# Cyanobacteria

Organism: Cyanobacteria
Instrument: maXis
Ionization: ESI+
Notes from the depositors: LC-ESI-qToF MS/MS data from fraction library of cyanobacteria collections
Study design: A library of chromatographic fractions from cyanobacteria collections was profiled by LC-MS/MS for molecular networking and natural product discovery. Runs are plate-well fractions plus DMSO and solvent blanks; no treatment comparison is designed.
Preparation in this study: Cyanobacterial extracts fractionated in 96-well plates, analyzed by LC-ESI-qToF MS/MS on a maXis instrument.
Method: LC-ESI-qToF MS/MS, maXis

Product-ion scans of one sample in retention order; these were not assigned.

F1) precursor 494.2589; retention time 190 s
{111.0417, 12}, {131.0934, 14}, {136.0585, 12}, {166.1263, 13}, {177.0280, 14}, {184.1676, 14}, {197.1343, 13}, {208.0691, 13}, {214.0706, 12}, {215.9146, 14}, {220.0509, 16}, {223.1675, 22}, {236.1697, 14}, {256.0956, 13}, {277.2192, 12}, {288.9140, 18}, {295.0981, 12}, {315.1196, 12}, {346.7006, 14}, {351.0827, 14}, {358.0821, 18}, {359.2956, 13}, {386.1094, 13}, {398.6714, 13}, {411.3941, 12}, {415.2089, 12}, {424.2469, 14}, {426.2782, 13}, {431.2019, 14}, {442.2171, 25}, {443.2273, 13}, {459.2365, 15}, {460.2293, 22}, {492.1737, 21}, {492.2127, 100}, {492.2567, 36}

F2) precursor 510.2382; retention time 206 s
{151.0941, 58}, {200.0423, 43}, {205.0891, 49}, {218.0545, 46}, {227.1028, 53}, {253.0668, 62}, {265.1125, 48}, {277.2161, 43}, {278.2134, 100}, {289.0991, 47}, {292.2304, 45}, {308.1854, 47}, {313.1729, 49}, {314.1068, 43}, {323.2608, 54}, {325.1634, 47}, {330.1449, 61}, {349.2361, 88}, {367.0664, 46}, {396.2319, 50}, {409.7775, 48}, {411.4105, 62}, {430.7395, 64}, {434.9000, 54}, {436.1292, 55}, {443.2601, 43}, {462.9724, 53}, {476.3362, 63}, {488.3234, 49}, {494.3397, 54}, {495.7166, 45}, {496.1775, 46}, {507.2538, 80}, {507.2970, 54}, {508.2106, 99}, {508.2938, 64}

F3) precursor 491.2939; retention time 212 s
{121.1028, 23}, {155.0729, 28}, {208.2189, 31}, {213.0882, 19}, {234.0953, 26}, {267.0214, 21}, {277.1668, 24}, {279.2179, 23}, {286.8809, 28}, {288.0753, 22}, {293.0103, 24}, {296.2107, 19}, {296.9337, 27}, {305.1557, 100}, {305.3071, 23}, {312.0983, 24}, {314.0945, 28}, {332.9207, 25}, {338.9824, 25}, {347.0905, 19}, {363.1805, 24}, {363.2336, 23}, {407.7022, 21}, {424.2230, 20}, {424.8878, 26}, {445.2236, 23}, {449.6854, 22}, {449.7909, 21}, {458.2313, 20}, {462.9559, 32}, {471.2302, 22}, {472.2520, 23}, {475.2821, 19}, {487.4011, 24}, {489.2304, 21}, {489.3004, 48}

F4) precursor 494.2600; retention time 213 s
{81.0383, 30}, {141.0808, 32}, {143.1398, 32}, {145.1035, 33}, {147.0781, 30}, {158.0707, 31}, {160.0861, 32}, {165.0588, 35}, {177.0204, 30}, {195.0810, 31}, {208.8913, 35}, {271.1145, 31}, {278.2094, 40}, {291.2010, 31}, {305.1561, 53}, {306.1770, 31}, {312.1987, 30}, {314.0226, 34}, {316.0747, 36}, {318.0980, 32}, {322.1674, 38}, {343.1535, 32}, {349.0581, 38}, {353.1633, 30}, {371.8974, 31}, {395.2191, 32}, {420.8936, 39}, {422.2050, 37}, {431.7815, 36}, {445.2404, 34}, {446.2193, 33}, {448.1802, 31}, {477.2406, 32}, {491.2639, 73}, {492.2049, 84}, {492.2938, 100}

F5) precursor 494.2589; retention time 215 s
{109.0007, 48}, {125.0611, 35}, {152.0547, 34}, {159.0154, 35}, {220.9293, 33}, {238.1100, 37}, {249.2107, 40}, {267.0280, 33}, {278.2065, 50}, {285.7531, 33}, {288.9332, 50}, {290.9364, 35}, {298.3002, 36}, {305.1564, 36}, {318.1868, 34}, {319.1459, 33}, {322.8859, 38}, {330.2033, 41}, {358.0906, 43}, {360.9543, 33}, {362.3621, 33}, {370.0541, 38}, {376.0343, 45}, {382.8096, 37}, {423.6703, 39}, {427.8625, 47}, {460.2704, 38}, {460.8392, 33}, {481.5323, 42}, {491.2547, 70}, {491.3941, 37}, {491.5440, 34}, {491.7146, 38}, {492.2164, 100}, {492.2725, 50}, {492.6873, 38}

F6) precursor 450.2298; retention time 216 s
{91.0516, 77}, {93.0678, 69}, {105.0729, 83}, {123.0885, 72}, {134.0702, 100}, {178.0467, 83}, {183.0250, 67}, {190.0447, 69}, {207.0808, 80}, {236.0390, 73}, {273.1304, 77}, {287.0970, 72}, {297.1708, 67}, {303.1175, 69}, {314.1147, 69}, {315.0500, 66}, {317.1338, 81}, {334.8483, 70}, {342.1299, 69}, {350.2418, 83}, {356.3683, 86}, {371.8480, 84}, {374.1385, 67}, {374.9010, 70}, {382.8761, 69}, {386.7679, 84}, {400.1662, 67}, {407.3894, 67}, {413.1328, 83}, {420.1882, 80}, {428.4023, 72}, {433.7069, 67}, {441.1524, 77}, {447.2445, 98}, {447.2953, 70}, {447.3934, 69}

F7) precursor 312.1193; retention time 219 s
{116.0243, 5}, {131.0801, 4}, {134.0562, 5}, {134.9771, 4}, {135.0441, 5}, {143.1494, 6}, {146.0591, 4}, {154.9416, 5}, {155.0314, 5}, {164.0225, 5}, {164.0713, 11}, {165.0496, 6}, {174.0492, 6}, {174.8982, 5}, {182.0412, 7}, {183.0141, 4}, {184.0168, 5}, {184.0384, 6}, {196.0634, 6}, {196.9476, 5}, {200.0427, 8}, {202.0601, 6}, {209.1129, 5}, {212.0988, 5}, {218.0561, 5}, {222.9303, 5}, {227.1662, 5}, {247.0978, 5}, {256.1026, 9}, {264.0157, 5}, {270.9111, 5}, {275.0969, 5}, {287.0731, 4}, {310.1277, 5}, {310.1768, 5}, {310.2341, 100}

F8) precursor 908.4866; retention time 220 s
{157.0517, 9}, {157.1015, 8}, {181.0488, 7}, {182.1214, 6}, {199.1319, 8}, {226.9461, 7}, {232.0872, 7}, {249.1572, 6}, {284.0568, 6}, {298.9466, 10}, {299.1324, 9}, {301.1698, 6}, {321.0862, 7}, {355.1406, 6}, {388.2482, 7}, {437.1930, 17}, {438.1961, 13}, {492.7314, 7}, {494.2280, 100}, {495.1638, 8}, {495.2328, 19}, {496.1783, 6}, {496.2256, 33}, {496.5951, 8}, {496.8213, 6}, {497.2274, 10}, {497.2693, 6}, {498.2441, 9}, {499.1926, 8}, {512.2366, 6}, {574.2392, 11}, {578.2134, 6}, {626.3153, 6}, {754.9336, 7}, {849.6330, 6}, {861.0629, 6}

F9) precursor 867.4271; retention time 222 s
{227.2317, 2}, {360.2772, 2}, {437.1902, 9}, {451.2125, 2}, {453.0457, 4}, {453.1656, 100}, {454.1704, 18}, {455.1723, 12}, {455.3315, 2}, {456.1639, 4}, {456.2304, 2}, {851.4886, 2}

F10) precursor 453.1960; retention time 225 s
{88.0779, 9}, {113.9893, 7}, {142.0196, 11}, {143.1468, 9}, {148.0279, 7}, {209.0809, 8}, {239.1296, 11}, {256.2392, 9}, {270.2398, 29}, {275.1473, 7}, {288.2547, 10}, {289.2654, 8}, {307.2304, 70}, {307.7262, 32}, {307.8578, 8}, {309.7140, 10}, {310.2353, 12}, {312.1018, 9}, {313.2294, 10}, {316.2318, 18}, {316.7256, 8}, {316.7575, 8}, {321.6566, 9}, {327.1364, 8}, {327.7342, 8}, {344.2088, 13}, {349.7123, 8}, {372.2080, 20}, {373.2055, 23}, {381.1950, 10}, {390.2185, 15}, {413.9452, 8}, {450.8474, 100}, {451.0236, 8}, {451.2627, 22}, {451.3509, 73}

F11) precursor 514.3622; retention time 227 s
{177.0042, 10}, {177.1260, 7}, {231.1419, 7}, {233.0557, 9}, {236.9839, 11}, {237.1310, 8}, {259.0658, 8}, {264.1025, 7}, {274.0343, 8}, {277.0372, 8}, {304.6723, 7}, {323.2000, 7}, {324.1880, 7}, {327.2082, 8}, {359.1864, 7}, {368.2067, 7}, {370.7034, 55}, {371.1335, 9}, {371.2046, 16}, {371.7031, 9}, {371.7548, 12}, {372.6954, 10}, {375.2030, 8}, {380.0495, 13}, {415.2091, 8}, {435.6846, 8}, {436.0003, 9}, {437.1930, 100}, {437.5016, 8}, {438.1953, 21}, {466.7563, 8}, {469.1337, 8}, {485.1668, 7}, {511.2318, 9}, {511.2797, 12}, {512.1996, 7}

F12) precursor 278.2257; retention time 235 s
{107.9652, 68}, {134.9745, 63}, {136.9980, 98}, {140.9601, 60}, {145.1033, 76}, {168.9958, 76}, {179.1578, 61}, {180.9735, 61}, {185.1439, 100}, {197.9203, 63}, {200.1039, 65}, {201.0173, 71}, {203.0963, 58}, {204.0076, 60}, {209.0492, 73}, {210.9004, 84}, {213.9165, 56}, {218.1221, 100}, {218.1721, 66}, {219.0341, 74}, {222.1106, 58}, {232.0837, 66}, {235.9527, 63}, {237.1004, 89}, {239.0718, 63}, {249.0908, 71}, {250.1094, 58}, {263.0332, 84}, {266.1340, 76}, {274.2258, 77}, {276.1238, 82}
